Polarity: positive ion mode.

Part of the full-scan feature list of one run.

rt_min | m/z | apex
17.43 | 430.918 | 7.6e1
17.43 | 664.669 | 7.5e1
17.44 | 821.539 | 2.0e2
17.44 | 582.597 | 7.7e1
17.44 | 550.538 | 6.3e1
17.44 | 690.679 | 6.1e1
17.45 | 624.648 | 7.4e1
17.45 | 674.662 | 5.6e1
17.46 | 607.592 | 6.0e1
17.47 | 636.638 | 9.1e1
17.47 | 616.575 | 6.7e1
17.48 | 620.608 | 1.1e2
17.49 | 576.546 | 7.8e1
17.49 | 630.595 | 6.6e1
17.49 | 666.678 | 6.1e1
17.49 | 644.613 | 5.9e1
17.50 | 592.577 | 9.7e1
17.51 | 638.641 | 7.5e1
17.51 | 674.649 | 6.2e1
17.52 | 622.629 | 1.1e2
17.52 | 648.642 | 8.4e1
17.52 | 652.650 | 7.8e1
17.52 | 588.543 | 6.1e1
17.52 | 430.911 | 6.1e1
17.53 | 646.623 | 7.8e1
17.53 | 662.654 | 7.7e1
17.53 | 688.677 | 5.6e1
17.54 | 676.667 | 6.7e1
17.54 | 574.537 | 5.8e1
17.55 | 580.579 | 9.9e1
17.55 | 624.632 | 7.3e1
17.55 | 658.621 | 5.9e1
17.55 | 660.637 | 7.7e1
17.57 | 618.592 | 7.5e1
17.57 | 554.569 | 5.8e1
17.57 | 562.536 | 5.6e1
17.60 | 630.586 | 5.9e1
17.60 | 273.166 | 5.6e1
17.61 | 144.982 | 2.9e2
17.61 | 467.104 | 1.2e2
17.61 | 103.956 | 8.6e1
17.61 | 621.438 | 8.6e1
17.62 | 265.963 | 1.4e2
17.63 | 265.965 | 1.2e2
17.65 | 734.788 | 6.9e1
17.65 | 870.773 | 6.3e1
17.66 | 676.658 | 5.9e1
17.66 | 605.903 | 5.9e1
17.66 | 226.951 | 3.7e2
17.66 | 498.901 | 1.6e2
17.66 | 673.892 | 6.1e1
17.67 | 838.839 | 1.7e2
17.67 | 634.877 | 1.7e2
17.67 | 1110.780 | 7.4e1
17.67 | 741.872 | 7.1e1
17.68 | 770.850 | 1.8e2
17.68 | 1110.793 | 8.0e1
17.68 | 1042.809 | 7.7e1
17.68 | 802.786 | 7.7e1
17.68 | 618.596 | 6.3e1
17.68 | 552.551 | 5.6e1
17.69 | 430.912 | 2.9e2
17.69 | 702.863 | 1.8e2
17.69 | 362.927 | 1.7e2
17.69 | 1042.798 | 9.1e1
17.69 | 809.858 | 6.9e1
17.70 | 906.824 | 1.4e2
17.70 | 974.816 | 1.3e2
17.70 | 673.882 | 6.4e1
17.70 | 1178.766 | 6.4e1
17.71 | 566.889 | 1.9e2
17.71 | 877.849 | 6.0e1
17.72 | 605.899 | 6.4e1
17.72 | 945.838 | 5.8e1
17.72 | 938.766 | 5.5e1
17.72 | 621.429 | 6.3e1
17.72 | 638.642 | 6.3e1
17.72 | 1246.763 | 5.7e1
17.73 | 648.637 | 7.3e1
17.74 | 469.921 | 8.3e1
17.74 | 646.629 | 6.7e1
17.74 | 632.604 | 6.4e1
17.74 | 564.549 | 6.3e1
17.75 | 660.633 | 7.5e1
17.76 | 622.622 | 9.6e1
17.76 | 634.622 | 8.6e1
17.76 | 676.664 | 6.9e1
17.76 | 554.562 | 5.7e1
17.77 | 566.566 | 7.1e1
17.77 | 606.588 | 9.1e1
17.77 | 566.557 | 7.4e1
17.77 | 582.587 | 7.3e1
17.77 | 552.542 | 6.4e1
17.77 | 616.576 | 6.3e1
17.77 | 538.529 | 5.8e1
17.78 | 624.635 | 7.7e1
17.78 | 568.576 | 6.0e1
17.79 | 592.583 | 7.4e1
17.79 | 638.646 | 6.1e1
17.80 | 146.981 | 2.0e2
17.81 | 486.823 | 1.5e2
17.82 | 151.952 | 1.4e2
17.82 | 153.953 | 1.3e2
17.82 | 102.032 | 1.1e2
17.82 | 112.517 | 8.1e1
17.82 | 190.983 | 6.9e1
17.83 | 149.954 | 2.2e2
17.83 | 115.966 | 1.4e2
17.83 | 182.965 | 2.4e2
17.83 | 243.884 | 2.1e2
17.83 | 223.989 | 1.4e2
17.83 | 299.888 | 1.2e2
17.83 | 165.987 | 8.1e1
17.83 | 244.891 | 6.1e1
17.84 | 282.909 | 1.2e2
17.84 | 270.889 | 9.2e1
17.84 | 358.811 | 5.7e1
17.85 | 169.981 | 6.1e1
17.88 | 253.907 | 6.7e1
17.88 | 354.836 | 6.3e1
17.88 | 241.883 | 5.2e2
17.88 | 258.886 | 1.9e2
17.88 | 313.815 | 1.1e2
17.88 | 254.912 | 8.5e1
17.88 | 341.809 | 8.2e1
17.88 | 239.889 | 7.4e1
17.88 | 396.739 | 6.2e1
17.89 | 213.891 | 9.1e1
17.89 | 353.838 | 7.5e1
17.92 | 128.952 | 1.7e2
17.92 | 111.983 | 9.6e1
17.93 | 158.961 | 4.4e2
17.93 | 110.018 | 1.9e2
17.93 | 169.979 | 7.6e1
17.94 | 182.983 | 1.7e2
17.94 | 111.976 | 1.1e2
17.94 | 156.970 | 5.7e1
17.94 | 159.967 | 6.1e1
17.96 | 171.995 | 7.1e1
17.97 | 130.966 | 2.7e2
17.98 | 147.968 | 5.6e1
17.99 | 114.966 | 6.5e1
18.00 | 154.990 | 1.8e2
18.01 | 193.922 | 1.1e2
18.02 | 234.948 | 1.3e2
18.03 | 334.868 | 5.6e1
18.06 | 113.961 | 5.9e2
18.10 | 139.965 | 7.1e1
18.11 | 186.960 | 6.7e1
18.16 | 141.957 | 5.7e2
18.16 | 111.969 | 6.4e1
18.16 | 287.890 | 6.2e1
18.19 | 293.847 | 5.8e1
18.20 | 246.863 | 1.1e2
18.21 | 142.964 | 7.4e1
18.54 | 118.945 | 5.6e1
18.66 | 118.945 | 6.3e1
18.71 | 118.943 | 7.7e1
18.88 | 158.963 | 7.0e1
18.98 | 158.962 | 6.8e1
